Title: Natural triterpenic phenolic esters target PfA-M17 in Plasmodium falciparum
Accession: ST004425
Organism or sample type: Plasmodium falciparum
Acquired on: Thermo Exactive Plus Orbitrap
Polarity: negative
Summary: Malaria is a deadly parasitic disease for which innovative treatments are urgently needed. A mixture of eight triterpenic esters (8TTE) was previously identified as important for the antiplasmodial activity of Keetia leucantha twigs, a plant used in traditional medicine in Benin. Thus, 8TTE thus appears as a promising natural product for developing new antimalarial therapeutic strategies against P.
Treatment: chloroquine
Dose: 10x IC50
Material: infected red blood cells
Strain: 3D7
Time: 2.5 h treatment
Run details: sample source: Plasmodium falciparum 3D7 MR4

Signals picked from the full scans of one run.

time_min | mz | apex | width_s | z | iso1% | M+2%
20.75 | 414.368 | 6.6e5 | 7 | 1 | 27 | -
20.75 | 412.288 | 6.5e5 | 13 | - | - | -
20.76 | 451.352 | 1.6e6 | 8 | - | - | -
20.76 | 474.389 | 1.4e6 | 7 | 1 | 34 | -
20.76 | 568.467 | 1.2e6 | 5 | 1 | 31 | -
20.76 | 293.186 | 7.7e5 | 5 | - | - | -
20.76 | 353.199 | 7.5e5 | 4 | - | - | -
20.77 | 449.300 | 3.7e6 | 5 | 1 | 27 | -
20.77 | 341.280 | 3.6e6 | 8 | 1 | 21 | -
20.77 | 450.345 | 9.7e5 | 6 | - | - | -
20.77 | 324.253 | 7.6e5 | 10 | - | - | -
20.77 | 430.326 | 6.6e5 | 8 | - | - | -
20.77 | 310.237 | 5.3e5 | 10 | - | - | -
20.77 | 485.277 | 3.9e5 | 4 | - | - | -
20.78 | 625.524 | 1.4e6 | 4 | 1 | 38 | -
20.78 | 344.258 | 1.3e6 | 5 | 1 | 31 | -
20.78 | 698.613 | 8.3e5 | 4 | 1 | 46 | -
20.78 | 377.256 | 7.8e5 | 7 | - | - | -
20.78 | 637.524 | 7.7e5 | 4 | 1 | 40 | -
20.78 | 512.404 | 5.4e5 | 6 | - | - | -
20.78 | 510.389 | 5.1e5 | 11 | - | - | -
20.78 | 707.566 | 4.7e5 | 5 | 1 | 49 | -
20.78 | 635.509 | 4.5e5 | 5 | - | - | -
20.78 | 691.571 | 3.7e5 | 5 | - | - | -
20.78 | 442.363 | 3.2e5 | 10 | - | - | -
20.79 | 567.483 | 3.5e6 | 4 | 1 | 34 | -
20.79 | 389.262 | 1.5e6 | 5 | - | - | -
20.79 | 285.244 | 1.1e6 | 4 | - | - | -
20.79 | 569.498 | 1.1e6 | 4 | 1 | 39 | -
20.79 | 388.266 | 8.6e5 | 5 | - | - | -
20.79 | 621.530 | 7.9e5 | 4 | 1 | 39 | -
20.79 | 319.214 | 6.0e5 | 4 | - | - | -
20.79 | 566.451 | 5.9e5 | 6 | - | - | -
20.79 | 452.355 | 4.3e5 | 8 | - | - | -
20.79 | 653.519 | 3.9e5 | 8 | - | - | -
20.79 | 530.415 | 3.9e5 | 4 | - | - | -
20.80 | 336.253 | 2.0e6 | 6 | 1 | 21 | -
20.80 | 380.279 | 1.0e6 | 8 | 1 | 23 | -
20.80 | 457.399 | 7.9e5 | 11 | - | - | -
20.80 | 285.253 | 7.7e5 | 5 | - | - | -
20.80 | 373.305 | 7.5e5 | 6 | - | - | -
20.80 | 459.306 | 4.0e5 | 6 | - | - | -
20.80 | 284.236 | 3.6e5 | 3 | - | - | -
20.80 | 284.233 | 3.6e5 | 7 | - | - | -
20.80 | 306.206 | 3.4e5 | 7 | - | - | -
20.80 | 321.230 | 3.1e5 | 3 | - | - | -
20.81 | 455.347 | 1.3e6 | 28 | 1 | 27 | -
20.81 | 705.550 | 8.3e5 | 4 | 1 | 41 | -
20.81 | 373.261 | 7.8e5 | 7 | - | - | -
20.81 | 498.425 | 7.7e5 | 21 | 1 | 29 | -
20.81 | 320.258 | 6.2e5 | 5 | - | - | -
20.81 | 448.305 | 5.6e5 | 5 | - | - | -
20.81 | 583.477 | 4.5e5 | 4 | - | - | -
20.81 | 611.508 | 3.7e5 | 3 | - | - | -
20.81 | 258.185 | 3.4e5 | 4 | - | - | -
20.82 | 334.238 | 3.4e6 | 6 | 1 | 21 | -
20.82 | 413.373 | 1.3e6 | 9 | 1 | 28 | -
20.82 | 493.363 | 8.1e5 | 16 | 1 | 28 | -
20.82 | 432.383 | 6.3e5 | 18 | 1 | 32 | -
20.83 | 481.326 | 2.7e6 | 6 | 1 | 28 | -
20.83 | 387.285 | 2.1e6 | 7 | 1 | 22 | -
20.83 | 424.342 | 8.6e5 | 8 | 1 | 31 | -
20.83 | 652.535 | 7.9e5 | 4 | 1 | 31 | -
20.83 | 457.282 | 5.6e5 | 5 | - | - | -
20.83 | 397.225 | 5.1e5 | 4 | - | - | -
20.83 | 316.227 | 3.6e5 | 8 | - | - | -
20.84 | 337.285 | 2.7e6 | 11 | 1 | 21 | -
20.84 | 392.243 | 1.3e6 | 5 | 1 | 24 | -
20.84 | 414.285 | 1.2e6 | 8 | 1 | 24 | -
20.84 | 327.264 | 1.1e6 | 7 | 1 | 18 | -
20.84 | 363.241 | 5.6e5 | 6 | - | - | -
20.84 | 458.313 | 4.3e5 | 10 | - | - | -
20.84 | 773.530 | 3.3e5 | 33 | - | - | -
20.85 | 445.305 | 1.7e6 | 6 | 1 | 27 | -
20.85 | 404.267 | 1.3e6 | 5 | - | - | -
20.85 | 406.264 | 4.0e5 | 5 | - | - | -
20.85 | 312.253 | 3.7e5 | 5 | - | - | -
20.85 | 473.394 | 3.4e5 | 11 | - | - | -
20.86 | 456.342 | 8.9e5 | 6 | - | - | -
20.86 | 595.441 | 4.7e5 | 5 | - | - | -
20.86 | 510.425 | 3.3e5 | 20 | - | - | -
20.87 | 306.243 | 5.6e5 | 6 | - | - | -
20.87 | 723.561 | 4.7e5 | 3 | 1 | 31 | -
20.88 | 451.316 | 1.7e6 | 16 | 1 | 27 | -
20.88 | 391.295 | 4.7e5 | 30 | - | - | -
20.88 | 740.588 | 3.5e5 | 3 | - | - | -
20.89 | 453.332 | 3.6e6 | 7 | 1 | 25 | -
20.89 | 438.332 | 5.0e5 | 7 | - | - | -
20.89 | 346.249 | 4.1e5 | 6 | - | - | -
20.89 | 762.597 | 3.9e5 | 4 | - | - | -
20.89 | 477.314 | 3.8e5 | 5 | - | - | -
20.89 | 350.280 | 3.3e5 | 9 | - | - | -
20.89 | 407.326 | 3.5e6 | 8 | 1 | 26 | -
20.89 | 433.306 | 2.2e6 | 6 | 1 | 22 | -
20.89 | 377.279 | 1.6e6 | 8 | 1 | 21 | -
20.89 | 447.306 | 1.5e6 | 6 | - | - | -
20.89 | 374.305 | 9.7e5 | 10 | 1 | 26 | -
20.89 | 482.358 | 9.7e5 | 10 | 1 | 29 | -
20.89 | 332.222 | 8.9e5 | 12 | - | - | -
20.89 | 422.337 | 7.9e5 | 10 | 1 | 24 | -
20.89 | 391.272 | 7.0e5 | 7 | - | - | -
20.89 | 779.623 | 3.4e5 | 5 | - | - | -
20.89 | 276.195 | 3.2e5 | 5 | - | - | -
20.91 | 342.264 | 2.6e6 | 6 | 1 | 18 | -
20.91 | 429.331 | 2.5e6 | 6 | 1 | 24 | -
20.91 | 355.295 | 2.2e6 | 13 | 1 | 24 | -
20.91 | 263.212 | 6.4e5 | 6 | - | - | -
20.91 | 497.357 | 4.1e5 | 37 | - | - | -
20.92 | 443.303 | 1.6e6 | 7 | 1 | 33 | 26
20.92 | 362.269 | 6.2e5 | 6 | - | - | -
20.92 | 445.290 | 5.3e5 | 6 | - | - | -
20.92 | 634.477 | 5.0e5 | 7 | 1 | 41 | -
20.92 | 330.206 | 3.4e5 | 6 | - | - | -
20.93 | 443.384 | 2.6e6 | 5 | 1 | 28 | -
20.93 | 373.269 | 1.1e6 | 5 | 1 | 17 | -
20.93 | 421.378 | 9.2e5 | 15 | 1 | 26 | -
20.93 | 323.269 | 7.3e5 | 9 | - | - | -
20.93 | 431.303 | 4.6e5 | 6 | - | - | -
20.93 | 410.362 | 3.9e5 | 5 | - | - | -
20.93 | 395.326 | 3.7e5 | 12 | - | - | -
20.94 | 389.256 | 1.0e6 | 5 | - | - | -
20.94 | 295.238 | 4.9e5 | 6 | - | - | -
20.94 | 347.269 | 4.6e5 | 11 | - | - | -
20.94 | 403.316 | 4.1e5 | 6 | - | - | -
20.94 | 500.368 | 3.8e5 | 13 | - | - | -
20.94 | 405.287 | 3.8e5 | 9 | - | - | -
20.94 | 275.164 | 3.7e5 | 7 | - | - | -
20.95 | 526.457 | 2.2e6 | 10 | 1 | 35 | -
20.95 | 435.285 | 1.8e6 | 5 | 1 | 26 | 27
20.95 | 369.311 | 8.9e5 | 17 | 1 | 24 | -
20.95 | 381.311 | 7.4e5 | 12 | 1 | 28 | -
20.95 | 305.211 | 7.0e5 | 7 | - | - | -
20.95 | 332.168 | 3.5e5 | 13 | - | - | -
20.95 | 440.347 | 3.5e5 | 23 | - | - | -
20.95 | 403.272 | 3.3e5 | 8 | - | - | -
20.96 | 469.326 | 1.3e6 | 15 | 1 | 26 | -
20.96 | 461.321 | 1.0e6 | 8 | - | - | -
20.96 | 262.180 | 9.3e5 | 6 | - | - | -
20.96 | 417.287 | 5.8e5 | 7 | - | - | -
20.96 | 436.316 | 4.6e5 | 7 | - | - | -
20.96 | 340.284 | 4.6e5 | 6 | - | - | -
20.96 | 267.195 | 4.4e5 | 10 | - | - | -
20.96 | 440.311 | 4.0e5 | 6 | - | - | -
20.96 | 330.219 | 3.9e5 | 6 | - | - | -
20.96 | 835.530 | 3.3e5 | 33 | - | - | -
20.97 | 376.261 | 1.3e6 | 5 | 1 | 19 | -
20.97 | 283.274 | 1.2e6 | 5 | 1 | 18 | -
20.97 | 455.383 | 9.1e5 | 8 | 1 | 30 | -
20.97 | 424.389 | 5.1e5 | 7 | - | - | -
20.97 | 429.323 | 4.8e5 | 6 | - | - | -
20.97 | 460.366 | 3.6e5 | 6 | - | - | -
20.97 | 567.435 | 3.4e5 | 5 | - | - | -
20.97 | 459.334 | 3.3e5 | 5 | - | - | -
20.98 | 343.259 | 2.3e6 | 6 | 1 | 21 | -
20.98 | 483.378 | 1.8e6 | 6 | 1 | 25 | -
20.98 | 429.368 | 6.2e5 | 6 | - | - | -
20.98 | 423.358 | 3.4e5 | 5 | - | - | -
20.99 | 281.247 | 3.5e6 | 9 | 1 | 19 | -
20.99 | 484.410 | 2.0e6 | 8 | 1 | 30 | -
20.99 | 393.347 | 1.4e6 | 7 | 1 | 27 | -
20.99 | 499.373 | 1.3e6 | 6 | 1 | 29 | -
20.99 | 353.316 | 1.0e6 | 6 | 1 | 21 | -
20.99 | 382.295 | 6.2e5 | 8 | - | - | -
20.99 | 468.342 | 4.0e5 | 18 | - | - | -
21.00 | 512.441 | 1.1e6 | 16 | 1 | 32 | -
21.00 | 294.243 | 6.6e5 | 8 | - | - | -
21.00 | 390.288 | 5.4e5 | 5 | - | - | -
21.00 | 475.329 | 4.8e5 | 6 | - | - | -
21.00 | 417.295 | 3.8e5 | 10 | - | - | -
21.01 | 414.332 | 7.1e5 | 7 | 1 | 25 | -
21.01 | 344.279 | 5.2e5 | 6 | - | - | -
21.02 | 391.332 | 3.5e5 | 15 | - | - | -
21.02 | 307.238 | 3.3e5 | 8 | - | - | -
21.03 | 378.246 | 5.0e5 | 5 | - | - | -
21.03 | 472.329 | 4.2e5 | 6 | - | - | -
21.04 | 405.310 | 1.0e6 | 7 | 1 | 31 | -
21.04 | 252.232 | 5.7e5 | 5 | - | - | -
21.04 | 441.287 | 3.6e5 | 7 | - | - | -
21.04 | 320.258 | 3.3e5 | 8 | - | - | -
21.04 | 278.211 | 3.1e5 | 6 | - | - | -
21.05 | 325.183 | 1.2e6 | 7 | 1 | 20 | -
21.05 | 436.353 | 4.6e5 | 8 | - | - | -
21.05 | 291.195 | 3.3e5 | 5 | - | - | -
21.05 | 496.373 | 8.3e5 | 8 | 1 | 31 | -
21.06 | 297.242 | 4.7e5 | 6 | - | - | -
21.06 | 614.508 | 3.6e5 | 7 | 1 | 43 | -
21.07 | 334.285 | 1.4e6 | 7 | 1 | 21 | -
21.07 | 374.264 | 8.5e5 | 5 | - | - | -
21.07 | 477.368 | 7.5e5 | 17 | - | - | -
21.07 | 448.305 | 7.4e5 | 5 | 1 | 22 | -
21.07 | 638.508 | 3.8e5 | 6 | 1 | 36 | -
21.07 | 345.254 | 3.4e5 | 5 | - | - | -
21.07 | 461.375 | 3.1e5 | 7 | - | - | -
21.08 | 399.357 | 2.2e6 | 7 | 1 | 26 | -
21.08 | 373.261 | 1.2e6 | 6 | - | - | -
21.08 | 447.334 | 9.6e5 | 6 | 1 | 28 | 24
21.08 | 596.571 | 6.8e5 | 10 | 1 | 38 | -
21.08 | 467.383 | 3.5e5 | 11 | - | - | -
21.09 | 568.503 | 1.4e6 | 18 | - | - | -
21.09 | 459.306 | 3.6e5 | 7 | - | - | -
21.10 | 323.233 | 3.8e5 | 8 | - | - | -
21.11 | 568.430 | 1.3e6 | 7 | 1 | 31 | -
21.11 | 457.363 | 9.5e5 | 10 | 1 | 27 | -
21.11 | 387.321 | 6.1e5 | 5 | - | - | -
21.11 | 713.576 | 6.1e5 | 4 | 1 | 48 | -
21.11 | 307.274 | 4.0e5 | 5 | - | - | -
21.11 | 258.206 | 3.5e5 | 5 | - | - | -
21.11 | 501.389 | 3.1e5 | 10 | - | - | -
21.12 | 399.321 | 2.2e6 | 7 | - | - | -
21.12 | 755.659 | 1.9e6 | 5 | 1 | 47 | 14
21.12 | 367.295 | 1.8e6 | 6 | 1 | 21 | -
21.12 | 380.279 | 7.6e5 | 7 | 1 | 23 | -
21.12 | 484.373 | 5.8e5 | 11 | 1 | 32 | -
21.12 | 569.507 | 5.0e5 | 17 | - | - | -
21.13 | 475.390 | 1.8e6 | 6 | 1 | 25 | -
21.13 | 519.397 | 5.5e5 | 6 | 1 | 28 | -
21.13 | 499.337 | 5.0e5 | 15 | - | - | -
21.13 | 474.394 | 5.0e5 | 5 | - | - | -
21.14 | 384.274 | 3.6e6 | 5 | 1 | 22 | -
21.15 | 365.279 | 3.3e6 | 6 | 1 | 22 | -
21.15 | 324.253 | 7.8e5 | 6 | 1 | 18 | -
21.16 | 445.318 | 7.7e5 | 8 | 1 | 26 | 23
21.16 | 442.363 | 3.6e5 | 8 | - | - | -
21.17 | 497.394 | 3.4e5 | 14 | - | - | -
21.18 | 369.274 | 3.2e6 | 6 | 1 | 24 | -
21.18 | 263.164 | 3.1e6 | 7 | 1 | 15 | -
21.18 | 429.295 | 1.8e6 | 6 | 1 | 24 | -
21.18 | 485.357 | 1.7e6 | 6 | 1 | 26 | -
21.18 | 409.342 | 1.2e6 | 14 | 1 | 26 | -
21.19 | 384.253 | 9.0e5 | 5 | 1 | 29 | -
21.19 | 430.326 | 7.6e5 | 7 | - | - | -
21.19 | 311.221 | 6.1e5 | 4 | - | - | -
21.19 | 498.353 | 5.2e5 | 7 | - | - | -
21.19 | 461.313 | 4.8e5 | 7 | - | - | -
21.19 | 444.342 | 4.8e5 | 8 | - | - | -
21.19 | 454.352 | 4.4e5 | 6 | - | - | -
21.19 | 309.253 | 3.3e5 | 8 | - | - | -
21.20 | 430.279 | 3.0e6 | 6 | 1 | 23 | -
21.20 | 376.261 | 2.2e6 | 5 | 1 | 20 | -
21.20 | 443.383 | 1.6e6 | 6 | 1 | 28 | -
21.20 | 340.284 | 1.2e6 | 5 | 1 | 21 | -
21.20 | 428.337 | 9.6e5 | 5 | 1 | 25 | -
21.20 | 345.274 | 9.3e5 | 6 | 1 | 19 | -
21.20 | 376.320 | 3.9e5 | 14 | - | - | -
21.20 | 374.232 | 3.8e5 | 5 | - | - | -
21.21 | 272.222 | 3.7e6 | 5 | 1 | 16 | -
21.21 | 493.326 | 7.4e5 | 6 | 1 | 32 | -
21.21 | 320.222 | 3.9e5 | 9 | - | - | -
21.21 | 567.435 | 3.9e5 | 6 | - | - | -
21.21 | 375.264 | 3.9e5 | 6 | - | - | -
21.21 | 498.389 | 3.3e5 | 12 | - | - | -
21.21 | 613.513 | 3.2e5 | 3 | - | - | -
21.22 | 413.337 | 2.2e6 | 7 | 1 | 24 | -
21.22 | 424.342 | 1.9e6 | 7 | 1 | 25 | -
21.22 | 353.316 | 7.3e5 | 7 | 1 | 23 | -
21.22 | 441.368 | 4.5e5 | 13 | - | - | -
21.22 | 392.243 | 3.7e5 | 5 | - | - | -
21.22 | 348.264 | 3.2e5 | 5 | - | - | -
21.23 | 407.326 | 3.4e6 | 6 | 1 | 26 | -
21.23 | 391.272 | 1.2e6 | 6 | 1 | 16 | 30
21.23 | 495.378 | 6.0e5 | 13 | 1 | 27 | -
21.23 | 321.253 | 4.2e5 | 7 | - | - | -
21.23 | 634.477 | 3.3e5 | 6 | - | - | -
21.24 | 443.303 | 1.0e6 | 5 | 1 | 27 | 32
21.25 | 399.358 | 1.3e6 | 6 | - | - | -
21.26 | 368.327 | 2.3e6 | 8 | 1 | 22 | -
21.26 | 393.311 | 1.4e6 | 9 | 1 | 23 | -
21.26 | 290.211 | 6.5e5 | 5 | 1 | 21 | -
21.26 | 468.378 | 4.2e5 | 6 | 1 | 31 | -
21.26 | 442.316 | 3.3e5 | 9 | - | - | -
21.26 | 552.399 | 3.3e5 | 47 | - | - | -
21.27 | 486.389 | 1.6e6 | 24 | 1 | 30 | -
21.27 | 368.279 | 9.7e5 | 12 | - | - | -
21.27 | 342.263 | 5.8e5 | 6 | - | - | -
21.27 | 356.243 | 3.8e5 | 6 | - | - | -
21.28 | 470.358 | 6.8e5 | 7 | 1 | 23 | -
21.29 | 426.368 | 3.5e5 | 11 | - | - | -
21.30 | 399.285 | 2.1e6 | 6 | 1 | 21 | -
21.30 | 378.336 | 5.4e5 | 7 | 1 | 29 | -
21.30 | 344.279 | 4.0e5 | 5 | - | - | -
21.31 | 404.303 | 1.7e6 | 6 | - | - | -
21.31 | 415.352 | 6.0e5 | 7 | 1 | 26 | -
21.31 | 371.326 | 3.9e5 | 6 | - | - | -
21.32 | 371.290 | 1.9e6 | 6 | 1 | 20 | -
21.32 | 431.310 | 1.9e6 | 5 | 1 | 24 | -
21.32 | 469.399 | 6.0e5 | 16 | 1 | 31 | -
21.32 | 407.267 | 5.5e5 | 5 | - | - | -
21.32 | 406.300 | 5.2e5 | 6 | 1 | 27 | -
21.32 | 428.319 | 4.6e5 | 11 | - | - | -
21.32 | 403.272 | 3.2e5 | 9 | - | - | -
21.33 | 425.300 | 3.3e6 | 6 | 1 | 25 | -
21.34 | 290.175 | 8.6e5 | 5 | 1 | 17 | -
21.34 | 785.670 | 3.8e5 | 5 | 1 | 53 | -
21.36 | 542.451 | 4.1e5 | 13 | 1 | 32 | -
21.36 | 474.394 | 1.4e6 | 6 | - | - | -
21.36 | 439.352 | 7.4e5 | 8 | 1 | 30 | -
21.36 | 306.242 | 6.0e5 | 5 | - | - | -
21.36 | 485.430 | 4.3e5 | 6 | 1 | 30 | -
21.36 | 821.706 | 3.8e5 | 5 | 1 | 50 | -
21.36 | 338.288 | 3.3e5 | 12 | - | - | -
21.37 | 526.456 | 2.5e6 | 8 | 1 | 31 | 4
21.37 | 519.397 | 1.1e6 | 6 | 1 | 24 | -
21.37 | 827.754 | 8.6e5 | 5 | 1 | 53 | 15
21.37 | 837.701 | 7.8e5 | 5 | 1 | 53 | 19
21.37 | 518.400 | 5.1e5 | 6 | - | - | -
21.38 | 346.238 | 1.5e6 | 6 | 1 | 15 | -
21.38 | 412.317 | 1.3e6 | 5 | 1 | 21 | -
21.38 | 373.261 | 5.1e5 | 8 | 1 | 28 | -
21.38 | 507.378 | 4.7e5 | 7 | 1 | 27 | -
21.38 | 339.198 | 4.3e5 | 7 | - | - | -
21.38 | 554.487 | 3.8e5 | 13 | 1 | 29 | -
21.38 | 674.180 | 3.7e5 | 9 | 1 | 45 | -
21.38 | 428.263 | 3.5e5 | 5 | - | - | -
21.39 | 495.342 | 2.0e6 | 6 | 1 | 29 | -
21.41 | 469.435 | 3.4e6 | 7 | 1 | 30 | 5
21.41 | 405.311 | 6.0e5 | 8 | 1 | 25 | -
21.41 | 531.452 | 3.4e5 | 7 | - | - | -
21.42 | 769.675 | 3.0e6 | 4 | 1 | 50 | 12
21.42 | 401.337 | 1.2e6 | 12 | 1 | 25 | -
21.42 | 640.524 | 7.8e5 | 5 | 1 | 37 | -
21.42 | 424.352 | 5.1e5 | 7 | 1 | 25 | -
21.42 | 316.227 | 4.0e5 | 10 | - | - | -
21.42 | 376.248 | 3.2e5 | 10 | - | - | -
21.44 | 825.737 | 8.1e5 | 4 | 1 | 52 | -
21.45 | 399.321 | 2.5e6 | 7 | 1 | 22 | -
21.45 | 473.321 | 1.2e6 | 4 | 1 | 23 | -
21.45 | 360.274 | 4.6e5 | 7 | - | - | -
21.45 | 497.393 | 4.3e5 | 7 | 1 | 34 | -
21.45 | 640.560 | 3.3e5 | 6 | 1 | 42 | -
21.46 | 582.446 | 3.7e6 | 6 | 1 | 37 | 6
21.46 | 445.326 | 1.1e6 | 6 | 1 | 29 | -
21.46 | 339.300 | 9.7e5 | 20 | 1 | 23 | -
21.46 | 642.540 | 7.5e5 | 4 | 1 | 35 | -
21.46 | 711.597 | 6.2e5 | 4 | 1 | 41 | -
21.46 | 515.404 | 6.0e5 | 6 | 1 | 26 | -
21.46 | 529.383 | 5.5e5 | 6 | 1 | 30 | -
21.46 | 459.342 | 5.2e5 | 6 | 1 | 22 | -
21.46 | 777.607 | 4.2e5 | 4 | 1 | 47 | -
21.47 | 286.237 | 1.3e6 | 6 | 1 | 15 | -
21.47 | 418.289 | 9.4e5 | 6 | - | - | -
21.47 | 297.253 | 7.7e5 | 5 | 1 | 19 | -
21.47 | 810.525 | 5.9e5 | 61 | - | - | -
21.47 | 356.294 | 4.8e5 | 5 | - | - | -
21.48 | 411.358 | 3.0e6 | 7 | 1 | 25 | -
21.48 | 481.362 | 1.1e6 | 12 | 1 | 27 | -
21.48 | 346.258 | 6.6e5 | 7 | - | - | -
21.48 | 349.248 | 4.7e5 | 6 | - | - | -
21.48 | 479.383 | 4.5e5 | 11 | 1 | 35 | -
21.48 | 295.237 | 4.5e5 | 6 | - | - | -
21.49 | 427.371 | 4.3e5 | 6 | - | - | -
21.51 | 383.290 | 9.7e5 | 7 | 1 | 25 | -
21.51 | 811.529 | 3.3e5 | 55 | - | - | -
21.52 | 423.357 | 7.9e5 | 4 | - | - | -
21.52 | 386.290 | 6.5e5 | 11 | 1 | 24 | -
21.52 | 851.752 | 4.9e5 | 4 | 1 | 63 | -
21.52 | 509.391 | 4.0e5 | 7 | - | - | -
21.52 | 823.758 | 3.7e5 | 5 | 1 | 55 | -
21.52 | 656.555 | 3.2e5 | 10 | - | - | -
21.52 | 488.409 | 3.3e6 | 6 | - | - | -
21.52 | 839.753 | 8.6e5 | 6 | 1 | 55 | -
21.52 | 503.421 | 5.6e5 | 6 | 1 | 32 | -
21.52 | 459.334 | 4.4e5 | 5 | - | - | -
21.52 | 471.414 | 3.3e5 | 5 | - | - | -
21.53 | 855.783 | 3.3e6 | 5 | 1 | 58 | 16
21.53 | 533.412 | 1.9e6 | 7 | 1 | 30 | 5
21.53 | 532.416 | 1.0e6 | 6 | - | - | -
21.54 | 471.342 | 8.0e5 | 7 | 1 | 26 | -
21.54 | 441.404 | 4.4e5 | 5 | - | - | -
21.54 | 460.352 | 4.1e5 | 7 | 1 | 29 | -
21.54 | 654.539 | 3.5e5 | 7 | 1 | 40 | -
21.55 | 370.258 | 5.0e5 | 6 | - | - | -
21.56 | 272.222 | 1.3e6 | 5 | 1 | 14 | -
21.56 | 447.334 | 7.9e5 | 12 | 1 | 25 | 24
21.56 | 467.383 | 3.3e5 | 10 | 1 | 32 | -
21.57 | 471.378 | 2.7e6 | 20 | 1 | 28 | 4
21.57 | 384.253 | 7.6e5 | 5 | 1 | 26 | -
21.58 | 373.269 | 1.1e6 | 5 | 1 | 22 | 11
21.59 | 338.269 | 1.2e6 | 6 | 1 | 20 | -
21.59 | 397.342 | 8.4e5 | 6 | 1 | 25 | -
21.59 | 379.295 | 8.0e5 | 7 | 1 | 21 | -
21.59 | 266.211 | 7.3e5 | 6 | 1 | 18 | -
21.59 | 527.440 | 3.4e5 | 19 | - | - | -
21.62 | 337.285 | 2.0e6 | 6 | 1 | 21 | -
21.62 | 459.306 | 5.8e5 | 5 | 1 | 24 | -
21.62 | 425.264 | 3.7e5 | 5 | - | - | -
21.62 | 427.280 | 3.4e5 | 7 | - | - | -
21.63 | 518.401 | 4.7e5 | 5 | - | - | -
21.64 | 475.390 | 3.8e6 | 5 | 1 | 26 | 4
21.64 | 481.399 | 2.7e6 | 7 | 1 | 32 | 4
21.64 | 519.397 | 9.9e5 | 6 | 1 | 30 | -
21.64 | 474.394 | 9.4e5 | 5 | - | - | -
21.64 | 492.404 | 4.8e5 | 13 | 1 | 30 | -
21.64 | 827.754 | 4.4e5 | 3 | 1 | 51 | -
21.64 | 421.378 | 3.6e5 | 7 | 1 | 29 | -
21.65 | 435.321 | 8.2e5 | 6 | 1 | 26 | -
21.65 | 462.368 | 5.6e5 | 6 | 1 | 28 | -
21.65 | 837.737 | 3.3e5 | 5 | 1 | 62 | -
21.66 | 423.357 | 1.0e6 | 6 | 1 | 26 | -
21.66 | 372.310 | 3.6e5 | 6 | - | - | -
21.67 | 455.420 | 1.8e6 | 6 | 1 | 28 | -
